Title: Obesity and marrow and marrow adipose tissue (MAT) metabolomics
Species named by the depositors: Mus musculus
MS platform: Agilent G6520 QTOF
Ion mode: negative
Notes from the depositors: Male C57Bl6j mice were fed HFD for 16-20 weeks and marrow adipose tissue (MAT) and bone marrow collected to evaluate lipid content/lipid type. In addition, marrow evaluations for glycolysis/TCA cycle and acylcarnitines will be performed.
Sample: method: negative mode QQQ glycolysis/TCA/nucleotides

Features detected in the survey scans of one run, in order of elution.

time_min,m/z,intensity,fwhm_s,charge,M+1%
33.26,293.893,1.1e3,93,-,-
33.28,341.035,1.3e3,36,-,-
33.28,488.276,9.9e2,23,-,-
33.28,331.100,9.3e2,6,-,-
33.31,209.066,1.1e3,42,-,-
33.31,270.902,1.0e3,10,-,-
33.31,250.979,1.0e3,10,-,-
33.35,294.890,8.9e2,19,-,-
33.36,325.188,1.1e3,18,-,-
33.38,250.982,1.2e3,15,-,-
33.38,304.066,1.0e3,92,-,-
33.38,317.095,8.5e2,25,-,-
33.40,389.125,9.8e2,37,-,-
33.41,119.019,1.3e3,8,-,-
33.41,260.923,7.9e2,35,-,-
33.43,276.934,9.0e2,22,-,-
33.45,290.907,1.3e3,5,-,-
33.45,365.031,7.9e2,11,-,-
33.53,119.022,1.3e3,21,-,-
33.53,444.242,9.5e2,95,-,-
33.55,235.923,8.7e2,9,-,-
33.56,388.135,1.1e3,42,-,-
33.58,372.137,8.2e2,43,-,-
33.60,488.269,8.1e2,6,-,-
33.61,311.172,1.7e3,83,-,-
33.61,257.932,1.2e3,9,-,-
33.61,285.101,8.9e2,31,-,-
33.63,330.979,1.6e3,55,-,-
33.66,403.000,9.7e2,88,-,-
33.66,513.293,8.6e2,80,-,-
33.70,347.089,1.1e3,57,-,-
33.71,297.031,1.1e3,51,-,-
33.71,255.828,8.2e2,14,-,-
33.71,517.279,7.9e2,40,-,-
33.73,285.101,1.1e3,29,-,-
33.75,501.268,9.6e2,37,-,-
33.75,365.032,8.3e2,35,-,-
33.76,347.093,1.0e3,11,-,-
33.76,331.100,9.6e2,30,-,-
33.76,212.934,9.3e2,8,-,-
33.78,250.038,1.0e3,10,-,-
33.78,233.062,9.2e2,17,-,-
33.79,341.033,1.3e3,12,-,-
33.79,288.072,1.1e3,11,-,-
33.79,193.057,8.4e2,6,-,-
33.79,191.020,8.1e2,17,-,-
33.81,332.919,1.1e3,77,-,-
33.83,281.251,9.7e2,34,-,-
33.83,294.894,9.1e2,23,-,-
33.84,253.018,1.1e3,11,-,-
33.88,346.883,9.3e2,29,-,-
33.88,293.890,9.2e2,14,-,-
33.91,293.895,8.1e2,14,-,-
33.94,356.997,1.5e3,184,1,39
33.94,529.291,9.4e2,58,-,-
33.94,111.003,8.2e2,109,-,-
33.96,527.280,8.7e2,25,-,-
33.98,622.327,1.2e3,61,-,-
33.99,257.928,1.3e3,73,-,-
33.99,309.105,9.2e2,26,-,-
34.01,265.150,1.2e3,94,-,-
34.01,515.286,8.4e2,51,-,-
34.04,198.956,1.3e3,92,-,-
34.06,253.022,1.0e3,9,-,-
34.06,415.179,8.4e2,5,-,-
34.08,289.910,1.6e3,14,-,-
34.09,311.173,1.5e3,9,1,29
34.09,193.055,9.4e2,29,-,-
34.11,332.918,1.0e3,11,-,-
34.11,502.259,7.7e2,14,-,-
34.13,250.041,1.1e3,22,-,-
34.16,331.100,9.8e2,41,-,-
34.16,195.034,8.7e2,40,-,-
34.16,444.979,8.0e2,17,-,-
34.18,288.069,1.0e3,37,-,-
34.19,250.983,1.2e3,16,-,-
34.21,119.020,1.5e3,54,-,-
34.21,388.137,9.6e2,27,-,-
34.23,285.101,1.1e3,11,-,-
34.24,280.987,9.2e2,25,-,-
34.26,501.269,8.9e2,24,-,-
34.26,275.108,8.8e2,58,-,-
34.28,389.124,8.4e2,34,-,-
34.31,281.250,1.1e3,40,-,-
34.31,276.935,9.7e2,41,-,-
34.31,293.893,7.7e2,16,-,-
34.33,250.985,1.0e3,11,-,-
34.34,486.255,1.1e3,100,-,-
34.34,472.248,8.2e2,73,-,-
34.38,623.323,1.2e3,164,-,-
34.38,253.020,9.2e2,14,-,-
34.39,227.203,1.3e3,37,-,-
34.39,270.901,1.3e3,35,-,-
34.39,250.980,9.9e2,7,-,-
34.41,290.908,1.4e3,46,-,-
34.44,250.044,9.0e2,10,-,-
34.44,195.907,7.7e2,6,-,-
34.46,365.033,8.1e2,24,-,-
34.47,293.178,8.1e2,7,-,-
34.47,233.061,8.1e2,9,-,-
34.49,488.276,8.6e2,10,-,-
34.51,111.001,8.5e2,25,-,-
34.52,285.100,1.0e3,20,-,-
34.57,502.259,8.5e2,21,-,-
34.59,622.330,1.1e3,19,-,-
34.64,489.278,1.1e3,13,-,-
34.66,390.131,7.8e2,18,-,-
34.72,389.122,7.9e2,20,-,-
34.79,253.219,8.2e2,35,-,-
34.81,488.278,8.1e2,15,-,-
34.87,250.040,9.6e2,12,-,-
34.87,262.071,8.5e2,7,-,-
